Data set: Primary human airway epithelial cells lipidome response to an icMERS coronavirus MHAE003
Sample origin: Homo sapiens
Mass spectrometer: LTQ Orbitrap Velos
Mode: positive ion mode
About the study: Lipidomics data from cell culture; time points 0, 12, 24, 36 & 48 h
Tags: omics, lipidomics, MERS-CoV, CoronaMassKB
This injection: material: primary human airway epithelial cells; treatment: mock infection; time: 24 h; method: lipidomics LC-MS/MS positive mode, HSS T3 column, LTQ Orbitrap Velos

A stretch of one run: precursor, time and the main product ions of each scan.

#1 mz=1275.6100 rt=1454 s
strong (>30%): 582.4666 637.4976 638.5211 639.5229
medium (5-30%): 525.3258 526.4357 527.3924 581.4674 583.5261
weak (<5%): 470.3632 471.4313 584.4253 981.0747 1091.0898 1163.3958

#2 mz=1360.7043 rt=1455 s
strong (>30%): 318.2987 324.6949 327.8293 402.0267 409.4523 569.2994 598.2263 719.8727 721.6872 725.3466 746.7955 747.7023 760.0372 809.7598 919.5962 1013.0343 1031.6913 1055.2501 1112.7405 1133.7157 1139.6057 1173.1902 1192.2053 1197.5629 1277.7155 1317.3331 1343.7780
medium (5-30%): 864.0305

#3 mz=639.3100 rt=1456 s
strong (>30%): 583.2481
medium (5-30%): 394.0891 395.0910 526.1825 527.1851 582.2452 639.3111
weak (<5%): 337.0219 338.0263 339.0290 393.0856 471.1214

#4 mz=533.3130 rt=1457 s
strong (>30%): 420.4836
medium (5-30%): 392.4792 419.5050 421.4696 514.5894 515.5719
weak (<5%): 393.3588 459.5539 470.6910 487.5416 488.5521 501.6942 516.5453

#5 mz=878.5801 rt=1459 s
strong (>30%): 243.0427 637.5454
medium (5-30%): 765.7661 817.8768 860.9089
weak (<5%): 408.1917 520.6571 581.5797 594.8252 646.7155 668.2230 692.5720 717.3942 747.8627 760.6855 766.8809 788.8914 807.7941 808.4037 812.8716 818.9366 820.5886 821.8339 834.6824 841.0718 842.6802 859.8254 861.8834

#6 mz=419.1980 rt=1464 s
strong (>30%): 363.2815 401.4292
medium (5-30%): 345.2921
weak (<5%): 307.2557 364.1929

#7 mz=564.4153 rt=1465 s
strong (>30%): 480.5203 508.5240
medium (5-30%): 481.3515
weak (<5%): 462.5086 546.6094

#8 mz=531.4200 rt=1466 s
strong (>30%): 419.3979
medium (5-30%): 377.3990 420.0495 513.5350
weak (<5%): 265.2675 459.5172 516.5179

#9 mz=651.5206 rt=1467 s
strong (>30%): 184.0732 564.4152
medium (5-30%): 185.0772 480.3560
weak (<5%): 508.3491 539.4042

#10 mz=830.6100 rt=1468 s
strong (>30%): 309.2791 310.2823 311.2853
medium (5-30%): 133.0859 134.0893
weak (<5%): 90.0631 177.1120

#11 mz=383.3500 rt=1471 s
strong (>30%): 261.2620 365.4260
medium (5-30%): 135.1275 138.1326 163.1342 183.1796 197.1935 219.2675 243.2362 257.1663 323.3699 327.2943
weak (<5%): 99.1380 138.9717 140.1531 149.1154 169.2063 205.2369 233.2679 239.2384 255.2384 262.1443 271.2754 310.3640 325.3976 336.9527 337.7785 364.4461

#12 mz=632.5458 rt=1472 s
strong (>30%): 408.2952 520.4203 632.5462
medium (5-30%): 254.1722
weak (<5%): 366.2978 478.4226

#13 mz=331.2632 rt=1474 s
strong (>30%): 191.2358 275.2695
medium (5-30%): 111.1380 135.1022 149.1869 192.1464 201.2498 219.1947 257.3145
weak (<5%): 85.0945 97.1309 151.1603 175.1205 175.9013 187.2137 253.2410 255.2634 258.2380 286.1607

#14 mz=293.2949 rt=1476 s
strong (>30%): 153.1834 163.1524 167.2003 195.2480 206.0744 220.1368

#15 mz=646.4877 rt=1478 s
strong (>30%): 534.6100
medium (5-30%): 422.5108 492.5581 541.6540 599.7103 631.7072
weak (<5%): 533.7437 535.4870 574.6537

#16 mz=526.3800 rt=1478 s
strong (>30%): 507.5264 508.5302
medium (5-30%): 184.1136 185.1426 509.4319
weak (<5%): 186.1171 470.2812 506.5739

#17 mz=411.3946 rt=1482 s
strong (>30%): 355.3307 393.4780
medium (5-30%): 99.1062 217.1031 337.3621 351.4106 365.4149 394.3950
weak (<5%): 171.2123 211.0052 225.1754 283.3195 289.3508 297.3568 352.3741 383.4432 395.1936

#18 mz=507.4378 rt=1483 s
strong (>30%): 283.2515 395.4031
medium (5-30%): 396.0912 447.4507
weak (<5%): 283.9729 448.4721 489.5511

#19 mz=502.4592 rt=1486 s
strong (>30%): 363.4449 390.4517
medium (5-30%): 391.3329 484.5305 485.5458
weak (<5%): 140.1694 439.4028 457.4785

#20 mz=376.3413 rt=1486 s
strong (>30%): 292.2018 293.1859 302.1861
medium (5-30%): 113.0598 131.0703 136.0757 209.1283 320.2216 358.2481

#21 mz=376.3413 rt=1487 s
strong (>30%): 113.1530 131.1392
medium (5-30%): 83.0774 111.1258 293.3527
weak (<5%): 99.1020 137.1581 319.3493 334.3970 359.4299

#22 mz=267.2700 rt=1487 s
strong (>30%): 249.2707
medium (5-30%): 71.0778 97.1261 109.1460 123.1120 151.1903 165.2134 167.1964 169.1447 179.1797 183.2210 209.2257 231.2620 250.1999
weak (<5%): 141.1463 168.1243 194.2445 195.2306 196.2505 207.2060

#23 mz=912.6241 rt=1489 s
strong (>30%): 895.9161
medium (5-30%): 359.4168 431.4480 487.4807 531.6107 895.1880
weak (<5%): 215.2172 303.3104 475.5211 557.5751 563.5599 568.7041 575.6097 612.6418 613.6409 669.7389 713.6638 744.8260 769.8987 799.8535 800.9193 825.8511 853.1355 871.2687 876.9084 894.0031

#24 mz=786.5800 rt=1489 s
strong (>30%): 184.0733 309.2787 310.2820 311.2852
medium (5-30%): 133.0860 283.2632
weak (<5%): 117.0539 134.0890 354.3050

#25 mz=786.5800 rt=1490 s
strong (>30%): 768.7863 769.7927
weak (<5%): 184.1659 442.4599 674.8191 725.8459

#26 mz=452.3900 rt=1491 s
strong (>30%): 435.5278
weak (<5%): 433.6557 436.3629 437.5125

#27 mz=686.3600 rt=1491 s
strong (>30%): 431.1950 668.5830 669.6832 678.1010
medium (5-30%): 343.1915 355.2235 357.1910 429.2196 430.2190 545.8036 546.5417 547.7233 569.6552 571.5873 573.6119 574.6842 625.7328 626.7883 627.6611 628.6730 640.6548 641.6786 646.8318 651.5922 654.7562 667.5615
weak (<5%): 459.4862 650.5605

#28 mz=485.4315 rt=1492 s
strong (>30%): 429.3803 467.5406
medium (5-30%): 340.4153 341.4098 359.3207 363.3023 383.4190 409.3674 411.3784 422.5020 424.8752 427.4852 428.6845 440.5062 443.4641 449.5311 466.5479 468.5084
weak (<5%): 285.3379 358.3539 372.7305 384.2920 385.4532 397.4901 401.4152 450.5266 453.4607 455.6705

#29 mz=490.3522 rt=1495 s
strong (>30%): 473.4832
medium (5-30%): 347.2693 378.4042 434.3773 471.6807 472.5635
weak (<5%): 416.3789 417.4225 427.5256 445.5021

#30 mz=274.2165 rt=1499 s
strong (>30%): 178.1643 203.2041 214.2709 239.2124 246.3068
medium (5-30%): 107.0214 137.1826 142.0505 150.1983 164.2085 173.1357 183.2305 199.1063 202.0220 209.2170 216.2194 221.2318 223.1266 225.2295 228.2222 238.0321 246.9435

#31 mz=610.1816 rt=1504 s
strong (>30%): 355.0696
medium (5-30%): 149.0448 167.0553 221.0841 239.0946 281.0509 285.0093 292.2018 299.0615 344.9759 400.9841 415.0360 418.9949 498.3415
weak (<5%): 225.0429 373.0801 456.3437 489.0545 525.3891 526.3580

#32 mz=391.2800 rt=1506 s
strong (>30%): 251.1298 372.4095 373.4221
medium (5-30%): 109.1402 113.1340 123.0862 149.0605 191.2155 195.1897 205.2255 261.2634 265.3030 279.1873 289.3484 306.3369 307.3234 317.3014 318.3335 321.3622 331.4018 335.3264 344.3912 345.4262 359.4274 374.3807
weak (<5%): 137.1469 167.1277 233.2545

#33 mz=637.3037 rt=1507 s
strong (>30%): 525.1797 581.2418
medium (5-30%): 184.0731 337.0233 393.0858 637.3036
weak (<5%): 469.1170

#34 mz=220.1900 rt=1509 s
strong (>30%): 135.1343 136.0941 177.1600 203.2251
medium (5-30%): 105.0930 140.0406 147.1732 148.1731 163.1069 176.1683 185.1962 192.0421
weak (<5%): 113.0265 126.9676

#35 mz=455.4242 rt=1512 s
strong (>30%): 140.1434 455.4207
medium (5-30%): 213.1597 422.4233 438.4182
weak (<5%): 364.3577 421.4163

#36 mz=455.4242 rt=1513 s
strong (>30%): 213.2097
medium (5-30%): 213.8620 399.3902 420.6833
weak (<5%): 255.0513 333.3780 381.4702 419.5089 423.4890

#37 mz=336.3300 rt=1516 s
strong (>30%): 121.1617 135.1473 179.2155 184.2378 226.2823 302.1473
medium (5-30%): 128.1436 149.1377 193.2424

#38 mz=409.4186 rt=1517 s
strong (>30%): 140.1373
medium (5-30%): 123.1668 149.1432 163.1462 287.2871 353.3559 363.4221
weak (<5%): 109.1373 165.1959 179.1112 201.1133 219.2045 223.2833 231.2568 233.2807 245.2700 251.2507 267.3101 291.2991 293.3233 297.2927 309.3871 367.4044

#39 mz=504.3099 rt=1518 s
strong (>30%): 443.4393 461.4251
medium (5-30%): 462.1111 486.4966
weak (<5%): 444.4294

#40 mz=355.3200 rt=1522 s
strong (>30%): 338.4165
medium (5-30%): 95.1098 103.0770 109.1147 175.2159 267.0761 271.0087 281.1276 285.2032 295.2961 299.3365 313.3863 318.2729 323.2052
weak (<5%): 104.1170 185.1272 239.2787 255.2725 256.3241 324.3990

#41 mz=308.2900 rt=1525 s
strong (>30%): 178.2286 182.2304 208.2629 220.2460
medium (5-30%): 69.0919 135.0485 147.1560 151.1759 163.1466 209.2087 224.2025 235.2521 243.9429 248.2445 249.2400 250.3066

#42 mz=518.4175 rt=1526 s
strong (>30%): 406.4802
medium (5-30%): 138.1341 149.1388 321.3932 458.5579 501.5304
weak (<5%): 209.2680 375.3804 402.4749 407.3136 441.4398 459.4589 462.2452 473.4981 483.5263

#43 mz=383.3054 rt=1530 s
strong (>30%): 327.3349 365.4208
medium (5-30%): 138.1648 185.2041 197.2146 225.2870 239.2660 257.3002 261.2553 271.3176 299.3380 309.2965 366.3705
weak (<5%): 135.1151 139.1198 140.1853 155.0188 156.0601 163.1965 215.1905 219.1961 341.4174

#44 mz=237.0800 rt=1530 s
strong (>30%): 116.9680 195.0360
medium (5-30%): 134.9785 237.0831

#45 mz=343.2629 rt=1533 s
strong (>30%): 217.2144 287.3053
medium (5-30%): 189.1743 217.9657
weak (<5%): 288.0839

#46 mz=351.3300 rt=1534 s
strong (>30%): 239.2617
medium (5-30%): 123.1623 135.1006 149.1651 163.2084 179.1951 183.1892 207.2571 211.2388 240.0205 275.2978 277.3464 294.2934 295.3141 319.3657
weak (<5%): 127.1040 139.1723 227.2290 318.2698

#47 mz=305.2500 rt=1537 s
strong (>30%): 149.1894 175.1677 287.3430
medium (5-30%): 123.1599 135.1214 151.1742 163.1809 165.1674 177.2062 179.1811 189.2182 193.2205 217.2350 221.1745 231.2789 249.2955
weak (<5%): 111.1363 179.9250 192.1451 218.2477 261.2416 263.3038

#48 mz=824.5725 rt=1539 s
strong (>30%): 171.2141 807.7246
medium (5-30%): 199.1639 431.3907 475.5158 487.4367 531.5054 806.4910
weak (<5%): 287.3274 303.2714 359.3807 381.4089 413.4410 581.6193 625.6061 711.9402 789.8295 808.5139

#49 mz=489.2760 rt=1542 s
strong (>30%): 433.3236
medium (5-30%): 359.2722 415.3363 433.9894 471.4778

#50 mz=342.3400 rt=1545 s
strong (>30%): 324.3257 342.3363
medium (5-30%): 268.2713 282.3156 312.3258
weak (<5%): 267.2684 269.2744 294.3141 299.3132

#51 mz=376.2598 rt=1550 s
strong (>30%): 263.2907 320.3604
medium (5-30%): 118.1401 135.1501 136.9446 205.1124 221.2786 234.2787 264.1617 274.3395 275.2685 291.3193 292.3402 319.3836 321.1543 341.3731
